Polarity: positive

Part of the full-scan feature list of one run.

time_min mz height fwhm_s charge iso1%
16.13 689.673 1.7e1 8 - -
16.13 715.676 1.4e1 3 - -
16.14 602.557 4.9e1 3 - -
16.14 616.567 4.8e1 5 - -
16.14 656.617 3.7e1 7 - -
16.14 619.604 3.3e1 5 - -
16.14 223.990 2.9e1 6 - -
16.14 103.956 2.2e1 6 - -
16.15 534.501 4.6e1 2 - -
16.15 664.667 4.2e1 8 - -
16.15 674.656 3.8e1 12 - -
16.15 572.512 3.4e1 4 - -
16.15 535.500 2.7e1 3 - -
16.16 585.494 1.8e1 2 - -
16.16 671.634 1.6e1 5 - -
16.16 424.374 1.5e1 3 - -
16.16 513.507 1.4e1 6 - -
16.16 486.504 1.3e1 6 - -
16.16 170.104 1.2e1 4 - -
16.17 676.664 4.0e1 8 - -
16.17 537.521 3.9e1 9 - -
16.17 642.601 3.5e1 4 - -
16.17 658.619 3.5e1 5 - -
16.17 498.499 2.9e1 9 - -
16.17 399.309 2.6e1 7 - -
16.17 102.127 2.1e1 12 - -
16.17 339.339 1.9e1 4 - -
16.18 567.566 4.8e1 19 - -
16.18 560.518 4.7e1 7 - -
16.18 684.638 3.4e1 3 - -
16.18 113.015 2.7e1 10 - -
16.18 170.100 1.8e1 5 - -
16.18 124.086 1.2e1 3 - -
16.18 105.959 1.1e1 3 - -
16.19 579.569 4.8e1 11 - -
16.19 688.669 4.0e1 13 - -
16.19 549.520 3.4e1 5 - -
16.19 509.477 1.9e1 8 - -
16.19 228.202 1.3e1 4 - -
16.19 614.556 4.5e1 10 - -
16.19 520.476 4.0e1 9 - -
16.19 600.533 3.5e1 12 - -
16.19 663.650 2.6e1 5 - -
16.19 701.696 1.1e1 4 - -
16.20 184.987 5.2e1 17 - -
16.20 551.534 4.4e1 24 - -
16.20 539.534 3.6e1 4 - -
16.20 647.623 3.4e1 4 - -
16.20 649.644 3.0e1 6 - -
16.20 506.469 2.5e1 15 - -
16.20 393.304 1.3e1 5 - -
16.21 609.606 3.3e1 4 - -
16.21 626.573 2.9e1 3 - -
16.21 136.022 2.8e1 22 - -
16.21 250.179 1.7e1 6 - -
16.22 548.517 4.5e1 12 - -
16.22 523.498 3.0e1 6 - -
16.22 145.958 2.6e1 9 - -
16.22 720.733 1.6e1 3 - -
16.22 519.463 1.6e1 5 - -
16.22 335.280 1.2e1 5 - -
16.23 646.622 5.4e1 6 - -
16.23 565.545 4.1e1 4 - -
16.23 601.523 3.3e1 4 - -
16.23 677.674 2.3e1 10 - -
16.23 443.330 2.1e1 4 - -
16.23 484.483 2.0e1 6 - -
16.23 531.445 1.9e1 3 - -
16.23 928.251 1.3e1 6 - -
16.24 672.643 3.4e1 11 - -
16.24 525.512 2.3e1 5 - -
16.24 679.694 1.7e1 6 - -
16.24 702.527 1.2e1 7 - -
16.24 610.609 5.4e1 5 - -
16.24 624.641 4.9e1 10 - -
16.24 140.997 3.8e1 6 - -
16.24 631.591 3.2e1 7 - -
16.24 655.596 1.4e1 4 - -
16.24 641.572 1.3e1 4 - -
16.25 577.542 4.6e1 4 - -
16.25 593.582 4.6e1 18 - -
16.25 673.619 2.5e1 9 - -
16.25 495.467 1.7e1 6 - -
16.25 380.342 1.7e1 7 - -
16.25 358.272 8.1e0 5 - -
16.26 646.631 5.3e1 2 - -
16.26 638.643 4.8e1 6 - -
16.26 140.995 3.5e1 4 - -
16.26 539.522 3.1e1 5 - -
16.26 429.315 2.3e1 6 - -
16.26 186.981 2.1e1 15 - -
16.26 715.187 1.9e1 4 - -
16.27 617.568 2.8e1 5 - -
16.27 339.350 2.7e1 6 - -
16.27 570.588 2.5e1 6 - -
16.28 609.615 4.0e1 3 - -
16.28 690.680 3.6e1 9 - -
16.28 401.294 3.5e1 11 - -
16.28 704.700 3.2e1 6 - -
16.28 537.512 3.1e1 3 - -
16.28 500.523 1.1e1 3 - -
16.29 574.525 4.6e1 20 - -
16.29 579.557 4.5e1 7 - -
16.29 534.508 4.2e1 9 - -
16.29 583.597 3.4e1 3 - -
16.29 485.374 2.5e1 5 - -
16.29 511.492 2.3e1 5 - -
16.29 480.446 2.2e1 7 - -
16.29 498.492 2.2e1 5 - -
16.29 671.607 1.3e1 4 - -
16.29 658.496 1.1e1 3 - -
16.30 630.598 5.3e1 15 - -
16.30 610.623 5.0e1 4 - -
16.30 619.600 3.4e1 5 - -
16.30 702.680 3.0e1 7 - -
16.30 519.473 2.4e1 3 - -
16.30 102.132 2.0e1 4 - -
16.30 391.284 2.0e1 6 - -
16.30 669.613 1.6e1 8 - -
16.30 746.565 1.2e1 3 - -
16.30 644.615 5.0e1 12 - -
16.30 581.578 4.5e1 6 - -
16.30 678.679 3.9e1 9 - -
16.30 589.549 3.2e1 7 - -
16.30 385.296 2.9e1 15 - -
16.30 145.955 2.1e1 7 - -
16.30 675.668 1.9e1 6 - -
16.30 470.466 1.7e1 5 - -
16.31 662.663 4.2e1 4 - -
16.31 625.668 2.1e1 6 - -
16.31 585.504 1.6e1 4 - -
16.32 662.654 5.1e1 13 - -
16.32 577.549 4.4e1 7 - -
16.32 637.631 3.1e1 5 - -
16.32 535.493 2.9e1 8 - -
16.32 665.680 2.4e1 4 - -
16.32 675.655 2.4e1 5 - -
16.32 102.089 1.9e1 2 - -
16.32 105.957 1.6e1 7 - -
16.32 284.298 1.4e1 4 - -
16.33 574.531 3.9e1 5 - -
16.33 496.488 3.2e1 6 - -
16.33 700.661 3.0e1 7 - -
16.33 494.466 2.8e1 3 - -
16.33 521.469 1.9e1 7 - -
16.33 466.421 1.6e1 7 - -
16.33 245.885 1.4e1 7 - -
16.33 124.085 9.8e0 3 - -
16.34 638.648 4.6e1 11 - -
16.34 628.572 3.5e1 5 - -
16.34 652.673 3.5e1 9 - -
16.34 688.669 3.2e1 5 - -
16.34 439.319 2.2e1 4 - -
16.34 732.741 1.9e1 7 - -
16.35 605.575 4.4e1 6 - -
16.35 549.521 3.4e1 5 - -
16.35 563.524 3.3e1 5 - -
16.35 584.611 2.8e1 3 - -
16.35 445.320 2.7e1 4 - -
16.35 642.585 2.5e1 4 - -
16.35 612.637 2.0e1 4 - -
16.35 658.621 5.0e1 8 - -
16.35 510.499 3.8e1 13 - -
16.35 500.529 1.9e1 9 - -
16.35 927.239 1.7e1 12 - -
16.36 534.499 4.2e1 6 - -
16.36 610.610 4.2e1 3 - -
16.36 676.667 3.9e1 5 - -
16.36 243.884 3.7e1 5 - -
16.36 542.559 3.1e1 3 - -
16.36 639.617 2.4e1 6 - -
16.36 718.712 2.2e1 8 - -
16.36 507.466 1.7e1 6 - -
16.37 588.550 4.8e1 5 - -
16.37 579.561 4.5e1 5 - -
16.37 619.592 3.8e1 6 - -
16.37 654.684 2.5e1 5 - -
16.37 518.468 2.0e1 3 - -
16.37 102.094 1.5e1 3 - -
16.38 508.485 3.9e1 8 - -
16.38 511.506 2.5e1 6 - -
16.38 494.460 2.4e1 4 - -
16.38 415.309 1.7e1 9 - -
16.39 618.600 5.4e1 3 - -
16.39 664.671 4.1e1 5 - -
16.39 103.958 3.1e1 14 - -
16.39 599.515 2.5e1 6 - -
16.39 663.482 2.1e1 4 - -
16.39 627.555 2.0e1 4 - -
16.39 715.196 1.7e1 7 - -
16.40 610.620 4.8e1 11 - -
16.40 534.503 3.9e1 9 - -
16.40 690.689 3.5e1 8 - -
16.40 661.646 2.5e1 4 - -
16.40 391.277 1.9e1 4 - -
16.40 583.482 1.3e1 7 - -
16.41 526.533 3.6e1 10 - -
16.41 837.612 2.6e1 4 - -
16.41 506.476 2.0e1 5 - -
16.41 424.357 1.2e1 5 - -
16.41 742.731 1.2e1 4 - -
16.41 471.349 9.1e0 6 - -
16.41 182.190 4.1e1 12 - -
16.41 551.517 3.4e1 3 - -
16.41 537.517 3.2e1 11 - -
16.41 532.483 2.9e1 7 - -
16.41 533.483 2.5e1 6 - -
16.41 545.475 2.3e1 2 - -
16.41 170.098 1.2e1 3 - -
16.42 146.982 4.2e1 17 - -
16.42 621.614 4.1e1 4 - -
16.42 539.538 3.4e1 10 - -
16.42 692.690 3.2e1 5 - -
16.42 546.500 2.9e1 6 - -
16.42 547.499 2.8e1 8 - -
16.42 429.325 2.7e1 5 - -
16.42 327.249 2.4e1 4 - -
16.42 466.414 1.6e1 5 - -
16.42 284.914 1.3e1 7 - -
16.43 644.606 4.3e1 4 - -
16.43 589.540 3.4e1 6 - -
16.43 479.435 1.4e1 3 - -
16.43 100.010 1.2e1 2 - -
16.44 793.556 2.8e1 3 - -
16.44 443.338 2.5e1 6 - -
16.44 677.494 2.3e1 3 - -
16.44 570.594 2.2e1 5 - -
16.44 570.477 2.1e1 5 - -
16.44 521.482 2.1e1 5 - -
16.44 698.652 2.1e1 3 - -
16.44 497.477 1.7e1 3 - -
16.44 147.936 1.7e1 6 - -
16.45 664.660 4.5e1 8 - -
16.45 563.529 4.4e1 11 - -
16.45 540.542 4.3e1 9 - -
16.45 630.588 3.9e1 8 - -
16.45 548.509 3.8e1 5 - -
16.45 565.544 3.6e1 6 - -
16.45 656.598 2.9e1 4 - -
16.45 542.569 1.9e1 5 - -
16.45 453.779 1.5e1 5 - -
16.45 553.425 1.0e1 5 - -
16.45 655.678 8.3e0 5 - -
16.46 579.561 4.5e1 3 - -
16.46 551.528 3.6e1 2 - -
16.46 680.716 1.8e1 5 - -
16.46 489.343 1.5e1 3 - -
16.46 631.583 3.2e1 3 - -
16.46 514.540 1.6e1 5 - -
16.46 112.515 1.3e1 5 - -
16.47 662.659 4.7e1 6 - -
16.47 720.725 1.9e1 5 - -
16.47 505.433 1.8e1 5 - -
16.47 450.408 1.0e1 4 - -
16.48 538.533 5.2e1 3 - -
16.48 524.513 5.1e1 24 - -
16.48 658.612 3.7e1 4 - -
16.48 688.663 3.7e1 3 - -
16.48 674.663 3.5e1 5 - -
16.48 496.475 3.2e1 8 - -
16.48 313.232 3.0e1 4 - -
16.48 575.532 2.8e1 6 - -
16.48 415.301 2.7e1 3 - -
16.48 541.559 1.8e1 3 - -
16.48 671.630 1.3e1 4 - -
16.49 605.566 4.4e1 10 - -
16.49 553.546 3.5e1 10 - -
16.49 666.684 3.4e1 5 - -
16.49 663.465 2.0e1 6 - -
16.49 528.406 1.9e1 6 - -
16.49 513.513 1.2e1 3 - -
16.50 666.671 3.7e1 6 - -
16.50 494.459 2.1e1 6 - -
16.50 145.959 1.7e1 4 - -
16.51 591.560 4.7e1 23 - -
16.51 676.653 4.2e1 5 - -
16.51 609.618 3.6e1 12 - -
16.51 539.529 3.4e1 4 - -
16.51 445.314 3.1e1 6 - -
16.51 535.485 2.9e1 3 - -
16.51 102.127 2.7e1 11 - -
16.51 746.732 1.5e1 8 - -
16.51 790.612 1.1e1 6 - -
16.52 413.280 3.4e1 4 - -
16.52 217.104 3.1e1 6 - -
16.52 645.615 3.0e1 15 - -
16.52 661.648 2.4e1 10 - -
16.52 650.652 5.3e1 8 - -
16.52 595.590 3.8e1 6 - -
16.52 619.592 3.4e1 4 - -
16.52 658.635 3.1e1 3 - -
16.52 706.727 2.6e1 4 - -
16.52 523.496 2.6e1 5 - -
16.52 750.530 1.8e1 4 - -
16.52 638.204 1.5e1 4 - -
16.53 638.661 4.4e1 6 - -
16.53 607.598 4.0e1 9 - -
16.53 672.638 3.0e1 8 - -
16.53 544.484 2.0e1 3 - -
16.53 507.456 1.6e1 6 - -
16.53 746.607 1.2e1 4 - -
16.54 567.557 4.3e1 8 - -
16.54 593.573 4.1e1 5 - -
16.54 579.557 3.8e1 2 - -
16.54 518.465 2.8e1 2 - -
16.54 665.692 2.5e1 5 - -
16.54 506.464 2.4e1 19 - -
16.54 140.992 2.2e1 4 - -
16.54 542.560 1.9e1 5 - -
16.54 504.436 1.8e1 5 - -
16.54 491.428 1.5e1 5 - -
16.54 481.439 1.4e1 4 - -
16.55 554.556 4.9e1 4 - -
16.55 639.651 3.1e1 7 - -
16.55 640.641 3.1e1 4 - -
16.55 563.540 3.0e1 5 - -
16.55 243.879 1.7e1 5 - -
16.55 124.082 1.1e1 4 - -
16.56 576.551 5.1e1 4 - -
16.56 617.577 3.4e1 6 - -
16.56 510.490 3.0e1 7 - -
16.56 492.455 1.8e1 3 - -
16.56 615.157 1.6e1 4 - -
16.56 500.512 1.3e1 3 - -
16.56 651.452 1.0e1 6 - -
16.57 604.578 5.2e1 3 - -
16.57 674.645 4.1e1 8 - -
16.57 522.504 3.9e1 6 - -
16.57 577.542 3.9e1 12 - -
16.57 546.505 2.7e1 5 - -
16.57 498.504 2.5e1 7 - -
16.57 673.625 2.4e1 5 - -
16.57 556.462 1.9e1 6 - -
16.57 484.379 1.6e1 4 - -
16.57 105.956 1.4e1 2 - -
16.57 548.515 3.8e1 4 - -
16.57 633.602 3.6e1 3 - -
16.57 676.670 3.6e1 3 - -
16.57 612.191 3.4e1 9 3 103
16.57 482.445 2.8e1 5 - -
16.57 100.507 1.6e1 5 - -
16.57 111.518 1.6e1 5 - -
16.58 139.991 2.8e1 3 - -
16.58 313.238 2.7e1 5 - -
16.58 686.645 2.3e1 4 - -
16.58 687.645 2.0e1 8 - -
16.58 730.730 1.4e1 4 - -
16.58 531.368 1.4e1 5 - -
16.58 541.444 1.2e1 4 - -
16.58 732.749 1.0e1 4 - -
16.59 638.646 4.2e1 4 - -
16.59 619.591 3.9e1 3 - -
16.59 520.477 3.0e1 4 - -
16.59 601.546 2.8e1 5 - -
16.59 547.497 2.6e1 9 - -
16.59 611.637 2.0e1 7 - -
16.59 327.250 2.0e1 6 - -
16.59 764.531 1.2e1 3 - -
16.60 624.641 3.6e1 6 - -
16.60 508.478 2.6e1 10 - -
16.60 706.718 2.4e1 5 - -
16.60 705.530 2.4e1 7 - -
16.60 424.364 2.3e1 3 - -
16.60 708.517 1.7e1 4 - -
16.60 473.352 1.4e1 3 - -
16.61 667.713 1.2e1 3 - -
16.61 250.183 9.1e0 5 - -
16.62 588.544 4.9e1 23 - -
16.62 146.982 4.6e1 25 - -
16.62 607.606 4.0e1 6 - -
16.62 575.523 3.2e1 10 - -
16.62 561.507 2.8e1 5 - -
16.62 551.542 2.8e1 5 - -
16.62 663.466 2.0e1 3 - -
16.62 714.675 1.8e1 5 - -
16.63 554.562 4.9e1 3 - -
16.63 674.661 4.3e1 9 - -
16.63 660.636 4.2e1 4 - -
16.63 574.527 3.9e1 3 - -
16.63 572.500 2.8e1 3 - -
16.63 583.601 2.5e1 8 - -
16.63 532.485 2.2e1 4 - -
16.63 446.324 1.2e1 2 - -
16.63 171.149 1.1e1 7 - -
16.64 522.496 3.9e1 11 - -
16.64 549.501 3.8e1 6 - -
16.64 676.679 3.4e1 4 - -
16.64 647.626 3.2e1 3 - -
16.64 680.688 2.4e1 5 - -
16.64 559.492 2.4e1 4 - -
16.64 497.471 2.1e1 6 - -
16.64 480.441 2.0e1 4 - -
16.65 662.653 4.7e1 6 - -
16.65 652.657 3.5e1 4 - -
16.65 399.303 3.5e1 8 - -
16.65 628.577 3.2e1 5 - -
16.65 519.463 2.0e1 3 - -
16.65 695.625 1.1e1 5 - -
16.66 103.958 2.4e1 4 - -
16.66 124.087 1.6e1 8 - -
